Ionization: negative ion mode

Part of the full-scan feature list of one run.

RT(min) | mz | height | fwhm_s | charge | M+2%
2.46 | 404.071 | 1.1e2 | 3 | - | -
2.49 | 137.012 | 4.6e1 | 6 | - | -
2.51 | 310.129 | 5.3e1 | 2 | - | -
2.52 | 450.062 | 1.6e2 | 4 | - | -
2.53 | 343.111 | 4.3e1 | 4 | - | -
2.55 | 374.062 | 2.2e2 | 3 | - | -
2.57 | 164.071 | 7.7e1 | 4 | - | -
2.57 | 147.049 | 5.6e1 | 2 | - | -
2.59 | 477.033 | 1.1e2 | 2 | 1 | -
2.59 | 406.035 | 7.5e1 | 3 | 1 | -
2.59 | 463.051 | 4.4e1 | 6 | - | -
2.66 | 382.098 | 6.8e1 | 3 | - | -
2.68 | 374.061 | 2.6e2 | 3 | 1 | -
2.69 | 450.060 | 3.8e2 | 3 | 1 | 16
2.70 | 466.055 | 1.8e2 | 2 | - | -
2.73 | 727.194 | 5.9e1 | 3 | - | -
2.77 | 138.058 | 5.7e1 | 3 | - | -
2.78 | 384.047 | 8.8e1 | 3 | - | -
2.80 | 504.095 | 4.8e1 | 3 | - | -
2.84 | 404.011 | 8.3e1 | 2 | - | -
2.86 | 414.094 | 1.3e2 | 3 | - | -
2.87 | 479.089 | 1.3e3 | 3 | - | -
2.87 | 480.089 | 1.3e3 | 3 | 1 | 8
2.87 | 577.012 | 2.2e2 | 3 | 1 | 21
2.97 | 727.203 | 1.9e2 | 4 | - | -
2.97 | 484.982 | 1.8e2 | 3 | 1 | -
2.97 | 826.049 | 1.4e2 | 3 | - | -
2.97 | 795.118 | 8.8e1 | 2 | - | -
2.97 | 773.133 | 6.5e1 | 2 | - | -
2.97 | 797.103 | 6.1e1 | 3 | - | -
2.97 | 1114.277 | 5.1e1 | 2 | - | -
2.98 | 387.061 | 1.2e3 | 3 | - | -
2.98 | 388.061 | 9.4e2 | 3 | 1 | -
3.08 | 137.011 | 4.9e1 | 39 | - | -
3.10 | 408.051 | 8.7e1 | 2 | - | -
3.13 | 421.055 | 4.9e2 | 3 | - | -
3.13 | 422.051 | 4.7e2 | 3 | - | -
3.13 | 518.972 | 7.2e1 | 4 | - | -
3.14 | 436.045 | 5.4e2 | 4 | 1 | 17
3.14 | 508.104 | 3.3e2 | 4 | 1 | -
3.15 | 418.087 | 1.2e2 | 3 | - | -
3.15 | 377.055 | 6.3e1 | 3 | - | -
3.17 | 324.145 | 1.9e2 | 3 | - | -
3.21 | 153.019 | 6.7e1 | 4 | - | -
3.21 | 285.059 | 1.0e3 | 3 | - | -
3.21 | 286.068 | 2.0e2 | 2 | - | -
3.21 | 624.051 | 9.0e1 | 2 | 1 | -
3.21 | 384.990 | 7.9e1 | 4 | - | -
3.23 | 203.085 | 7.1e1 | 3 | - | -
3.29 | 388.079 | 1.0e2 | 3 | - | -
3.30 | 137.011 | 4.7e1 | 8 | - | -
3.31 | 551.184 | 1.7e2 | 3 | - | -
3.37 | 545.026 | 4.5e1 | 2 | - | -
3.38 | 987.229 | 2.8e2 | 2 | - | -
3.38 | 496.114 | 2.2e2 | 4 | - | -
3.38 | 1039.148 | 1.6e2 | 2 | - | -
3.38 | 1009.188 | 1.1e2 | 4 | - | -
3.38 | 1531.268 | 1.0e2 | 2 | - | -
3.38 | 1030.290 | 7.4e1 | 2 | - | -
3.39 | 493.092 | 4.3e3 | 2 | - | -
3.39 | 494.102 | 3.9e3 | 3 | - | -
3.39 | 492.776 | 1.2e3 | 2 | - | -
3.39 | 985.227 | 7.8e2 | 3 | - | -
3.39 | 428.109 | 6.7e2 | 3 | 1 | -
3.39 | 572.068 | 3.4e2 | 3 | - | -
3.39 | 492.631 | 3.0e2 | 2 | - | -
3.39 | 591.032 | 2.8e2 | 4 | 1 | -
3.39 | 1487.216 | 1.2e2 | 2 | 1 | 59
3.39 | 574.067 | 8.1e1 | 2 | - | -
3.39 | 1023.176 | 7.7e1 | 3 | - | -
3.39 | 1136.110 | 4.9e1 | 3 | - | -
3.40 | 940.177 | 7.5e2 | 2 | 1 | 35
3.40 | 993.089 | 2.6e2 | 3 | 1 | -
3.40 | 964.152 | 1.1e2 | 3 | - | -
3.40 | 962.156 | 9.3e1 | 3 | - | -
3.40 | 290.989 | 8.4e1 | 4 | - | -
3.40 | 248.852 | 7.2e1 | 4 | - | -
3.40 | 978.129 | 6.2e1 | 3 | - | -
3.41 | 449.044 | 1.7e3 | 2 | - | -
3.41 | 388.079 | 4.9e2 | 3 | 1 | -
3.41 | 479.053 | 2.3e2 | 4 | 1 | -
3.41 | 895.124 | 2.2e2 | 3 | - | -
3.41 | 447.692 | 1.6e2 | 2 | - | -
3.41 | 527.018 | 1.4e2 | 3 | - | -
3.41 | 897.127 | 8.3e1 | 3 | - | -
3.41 | 447.559 | 8.2e1 | 2 | - | -
3.41 | 1441.158 | 6.7e1 | 3 | - | -
3.42 | 450.060 | 3.1e2 | 4 | - | -
3.42 | 815.166 | 3.1e2 | 3 | - | -
3.42 | 463.056 | 1.3e2 | 4 | 1 | 17
3.42 | 933.084 | 5.8e1 | 4 | - | -
3.42 | 477.041 | 5.5e1 | 3 | - | -
3.42 | 927.107 | 4.9e1 | 3 | - | -
3.42 | 445.044 | 4.8e1 | 4 | - | -
3.42 | 451.058 | 2.5e2 | 5 | 1 | -
3.42 | 545.982 | 1.7e2 | 3 | - | -
3.42 | 917.109 | 7.8e1 | 3 | - | -
3.44 | 223.062 | 4.1e2 | 4 | 1 | -
3.44 | 385.118 | 1.6e2 | 3 | - | -
3.44 | 537.207 | 7.8e1 | 4 | - | -
